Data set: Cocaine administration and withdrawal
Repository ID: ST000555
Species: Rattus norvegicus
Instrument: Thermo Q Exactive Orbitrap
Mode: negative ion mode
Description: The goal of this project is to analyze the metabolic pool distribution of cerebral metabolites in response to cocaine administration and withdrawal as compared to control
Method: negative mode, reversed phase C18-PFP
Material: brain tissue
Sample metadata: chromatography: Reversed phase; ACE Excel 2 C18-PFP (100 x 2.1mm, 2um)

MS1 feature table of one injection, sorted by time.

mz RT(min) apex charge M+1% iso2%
252.1 4.37 1.1e4 - - -
227.2 4.37 9.7e3 - - -
329.3 4.37 7.6e3 - - -
351.2 4.38 1.3e4 1 26 -
846.8 4.38 8.4e3 - - -
767.2 4.38 6.0e3 - - -
254.1 4.38 5.4e3 - - -
229.1 4.39 2.9e4 1 16 -
307.2 4.40 3.2e4 1 20 -
391.0 4.40 1.4e4 - - -
413.2 4.40 1.0e4 - - -
496.4 4.40 7.8e3 - - -
390.2 4.40 6.1e3 - - -
602.6 4.40 5.7e3 - - -
924.7 4.40 5.6e3 - - -
899.6 4.40 5.2e3 - - -
206.2 4.41 1.1e4 - - -
331.2 4.41 2.8e4 1 25 -
297.3 4.42 1.5e4 1 26 -
346.1 4.42 1.2e4 - - -
330.2 4.42 7.6e3 - - -
295.1 4.43 5.5e3 - - -
875.5 4.44 1.0e4 - - -
350.2 4.44 6.7e3 - - -
970.9 4.44 9.3e3 - - -
187.1 4.45 3.0e4 - - -
188.2 4.45 2.0e4 - - -
189.1 4.45 1.0e4 - - -
955.3 4.45 7.0e3 - - -
493.3 4.46 2.7e4 1 26 -
235.2 4.46 1.8e4 - - -
466.3 4.46 1.3e4 1 37 -
304.2 4.46 1.2e4 1 24 -
154.2 4.46 5.4e3 - - -
239.1 4.47 7.4e3 1 25 -
993.6 4.48 5.4e3 - - -
354.2 4.48 8.0e3 - - -
944.4 4.48 7.2e3 - - -
955.1 4.50 7.7e3 - - -
941.5 4.51 8.4e3 - - -
704.9 4.51 6.1e3 - - -
235.3 4.52 3.6e4 1 6 -
515.3 4.52 2.6e4 1 35 -
598.9 4.52 1.3e4 1 27 -
621.1 4.52 1.1e4 1 41 -
528.4 4.52 8.6e3 1 48 -
965.4 4.52 5.6e3 - - -
726.8 4.52 5.4e3 1 63 -
555.3 4.52 5.3e3 1 42 -
550.2 4.52 5.3e3 - - -
446.4 4.52 6.6e3 - - -
943.4 4.52 6.1e3 - - -
355.3 4.53 3.1e4 - - -
424.3 4.53 2.4e4 1 26 -
166.1 4.53 1.9e4 - - -
392.3 4.53 1.2e4 - - -
356.6 4.53 1.1e4 - - -
438.4 4.53 6.7e3 - - -
461.2 4.54 7.2e3 - - -
393.3 4.54 5.4e3 - - -
444.3 4.55 2.9e4 1 33 -
466.3 4.55 8.8e3 - - -
367.2 4.55 8.0e3 - - -
439.2 4.55 7.5e3 - - -
761.2 4.55 5.9e3 - - -
341.2 4.55 1.7e4 1 31 -
436.3 4.55 7.4e3 - - -
951.7 4.55 7.3e3 1 65 -
329.3 4.55 6.2e3 - - -
340.3 4.55 5.6e3 - - -
174.2 4.57 8.2e3 - - -
327.2 4.57 5.3e3 - - -
211.1 4.58 2.3e4 1 21 -
215.2 4.58 2.0e4 - - -
246.1 4.58 1.4e4 - - -
283.2 4.58 9.6e3 - - -
296.3 4.58 6.0e3 - - -
403.2 4.59 2.1e4 1 23 -
307.2 4.59 1.2e4 1 28 -
425.3 4.59 8.2e3 1 42 -
508.6 4.59 5.4e3 - - -
452.3 4.59 5.2e3 - - -
476.3 4.60 6.7e3 - - -
370.5 4.61 7.6e3 - - -
419.0 4.62 5.9e3 - - -
484.5 4.62 5.7e3 - - -
250.8 4.62 9.1e3 - - -
209.1 4.62 6.7e3 - - -
264.2 4.62 6.0e3 - - -
407.3 4.62 5.4e3 - - -
187.1 4.63 9.1e3 - - -
278.3 4.63 6.7e3 - - -
416.3 4.63 5.7e3 - - -
622.5 4.64 1.0e4 1 37 -
226.2 4.64 6.6e3 - - -
643.4 4.64 6.2e3 - - -
421.1 4.65 1.0e4 - - -
463.3 4.65 7.5e3 - - -
412.6 4.65 6.7e3 - - -
611.2 4.65 6.7e3 - - -
496.3 4.65 5.4e3 - - -
586.9 4.65 3.4e4 1 30 23
398.8 4.65 2.3e4 - - -
609.3 4.65 2.1e4 1 27 -
631.0 4.65 8.5e3 - - -
632.3 4.65 7.7e3 - - -
338.2 4.65 7.5e3 - - -
236.2 4.65 7.2e3 - - -
221.1 4.65 7.1e3 - - -
653.2 4.65 6.1e3 - - -
299.3 4.66 2.6e4 1 26 -
626.9 4.66 7.5e3 - - -
649.3 4.66 7.2e3 - - -
604.5 4.66 7.0e3 - - -
605.4 4.66 6.5e3 - - -
671.1 4.66 6.2e3 1 68 -
650.4 4.66 5.8e3 - - -
439.2 4.67 1.5e4 - - -
667.3 4.67 1.3e4 1 55 27
522.5 4.67 9.9e3 - - -
689.4 4.67 9.2e3 1 68 -
373.2 4.67 8.6e3 - - -
645.1 4.67 7.5e3 - - -
545.2 4.67 7.5e3 - - -
418.1 4.67 6.2e3 - - -
985.6 4.67 5.4e3 - - -
457.2 4.67 5.3e3 - - -
375.2 4.68 7.3e3 - - -
414.4 4.68 6.1e3 - - -
359.3 4.68 5.9e3 - - -
231.2 4.69 7.3e3 - - -
593.2 4.69 6.8e3 1 48 -
184.1 4.71 1.3e4 - - -
364.2 4.71 3.0e4 1 26 -
382.2 4.71 6.4e3 - - -
492.2 4.71 5.7e3 - - -
448.1 4.72 7.3e3 - - -
484.7 4.72 5.7e3 - - -
357.1 4.73 1.8e4 1 28 -
315.2 4.73 9.5e3 - - -
339.2 4.73 8.9e3 - - -
440.7 4.73 7.8e3 - - -
271.2 4.73 5.9e3 - - -
206.9 4.74 7.1e3 - - -
163.1 4.74 5.4e3 - - -
301.2 4.75 1.3e4 1 27 -
438.2 4.75 5.4e3 - - -
250.8 4.76 1.1e4 - - -
334.6 4.76 9.4e3 - - -
370.4 4.76 7.4e3 - - -
226.3 4.76 6.6e3 - - -
272.8 4.77 8.8e3 - - -
425.1 4.78 1.8e4 1 34 -
356.3 4.78 1.7e4 - - -
213.2 4.78 1.5e4 - - -
401.0 4.78 1.0e4 - - -
303.2 4.78 6.0e3 - - -
281.3 4.79 1.1e4 1 26 -
370.9 4.79 5.4e3 - - -
359.3 4.80 3.1e4 1 30 -
362.9 4.80 8.9e3 - - -
309.2 4.80 7.4e3 - - -
878.8 4.80 5.6e3 - - -
348.1 4.81 1.8e4 - - -
227.2 4.81 1.5e4 - - -
350.0 4.81 1.3e4 - - -
502.3 4.81 9.6e3 - - -
340.3 4.81 9.6e3 - - -
463.9 4.81 8.7e3 - - -
440.4 4.81 6.8e3 - - -
466.0 4.81 5.8e3 - - -
351.2 4.81 5.5e3 - - -
374.3 4.82 2.4e4 1 36 -
506.0 4.82 1.7e4 1 36 21
355.2 4.82 6.7e3 - - -
209.1 4.82 8.4e3 1 26 -
484.3 4.82 5.4e3 - - -
317.2 4.83 1.1e4 1 33 -
471.4 4.83 7.5e3 - - -
237.2 4.83 5.6e3 - - -
345.5 4.84 3.1e4 1 20 8
405.3 4.84 2.1e4 1 31 -
343.4 4.84 1.6e4 - - -
356.7 4.84 8.1e3 - - -
427.4 4.84 8.0e3 1 39 -
172.2 4.84 5.7e3 - - -
344.6 4.85 2.3e4 - - -
334.5 4.85 1.1e4 - - -
342.5 4.85 8.8e3 - - -
260.2 4.85 6.8e3 - - -
341.4 4.85 6.7e3 - - -
338.3 4.85 6.2e3 - - -
999.8 4.86 2.1e4 - - -
419.1 4.86 8.7e3 - - -
453.3 4.86 7.1e3 - - -
861.5 4.86 6.6e3 - - -
877.3 4.86 5.6e3 - - -
330.4 4.86 5.2e3 - - -
441.2 4.86 1.4e4 1 39 -
857.0 4.86 1.1e4 - - -
